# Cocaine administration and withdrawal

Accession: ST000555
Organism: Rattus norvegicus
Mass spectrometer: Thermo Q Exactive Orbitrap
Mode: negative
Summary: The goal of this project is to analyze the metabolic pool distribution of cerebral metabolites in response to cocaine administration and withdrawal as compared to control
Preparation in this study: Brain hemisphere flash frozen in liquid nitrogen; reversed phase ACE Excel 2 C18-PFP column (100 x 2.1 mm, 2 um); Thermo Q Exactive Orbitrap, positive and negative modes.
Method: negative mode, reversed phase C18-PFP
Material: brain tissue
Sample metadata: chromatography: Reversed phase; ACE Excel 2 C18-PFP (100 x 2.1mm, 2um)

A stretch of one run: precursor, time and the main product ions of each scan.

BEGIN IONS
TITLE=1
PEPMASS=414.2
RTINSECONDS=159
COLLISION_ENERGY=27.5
190.0 20
192.0 5
293.1 6
294.1 8
341.1 56
342.1 9
353.1 36
354.1 11
355.2 8
396.4 37
397.2 100
398.1 16
END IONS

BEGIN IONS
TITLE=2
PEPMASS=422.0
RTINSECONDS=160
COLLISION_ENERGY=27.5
334.1 6
378.0 33
405.0 100
END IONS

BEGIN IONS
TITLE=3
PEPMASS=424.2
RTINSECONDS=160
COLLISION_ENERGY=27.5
379.1 9
405.4 6
406.3 28
407.1 100
END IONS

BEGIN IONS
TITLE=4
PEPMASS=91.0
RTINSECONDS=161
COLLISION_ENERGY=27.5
59.0 6
71.0 8
89.0 6
90.9 100
END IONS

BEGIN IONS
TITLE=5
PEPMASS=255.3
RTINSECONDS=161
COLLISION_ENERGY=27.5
174.0 100
175.0 9
211.3 5
236.3 5
237.0 16
238.1 6
255.3 5
END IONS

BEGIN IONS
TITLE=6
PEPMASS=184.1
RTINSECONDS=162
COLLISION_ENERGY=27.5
57.3 6
89.0 66
93.1 7
97.0 7
98.9 6
101.1 8
109.2 8
111.0 5
123.1 7
125.1 16
139.0 100
140.2 20
141.1 20
153.1 7
155.4 5
164.9 82
165.9 17
167.0 8
END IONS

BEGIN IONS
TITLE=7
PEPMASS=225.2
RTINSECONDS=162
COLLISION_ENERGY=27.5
81.0 15
82.9 100
125.1 7
143.1 21
207.1 52
END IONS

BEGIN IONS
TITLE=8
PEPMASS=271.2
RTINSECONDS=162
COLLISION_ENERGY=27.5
112.9 10
130.9 100
132.1 5
192.1 5
196.1 43
197.1 20
209.2 14
226.3 5
227.1 40
253.2 7
END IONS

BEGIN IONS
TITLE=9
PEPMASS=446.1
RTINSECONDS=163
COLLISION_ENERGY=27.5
334.1 8
364.1 14
366.2 100
367.3 18
429.0 6
END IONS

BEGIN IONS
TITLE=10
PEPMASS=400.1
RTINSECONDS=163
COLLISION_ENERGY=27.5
190.0 10
192.0 38
207.1 18
383.0 100
END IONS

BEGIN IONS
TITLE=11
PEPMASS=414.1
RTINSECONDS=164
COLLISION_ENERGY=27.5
338.1 39
355.1 100
396.3 7
END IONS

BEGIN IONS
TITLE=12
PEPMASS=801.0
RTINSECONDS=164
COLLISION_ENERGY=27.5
383.0 9
400.1 100
END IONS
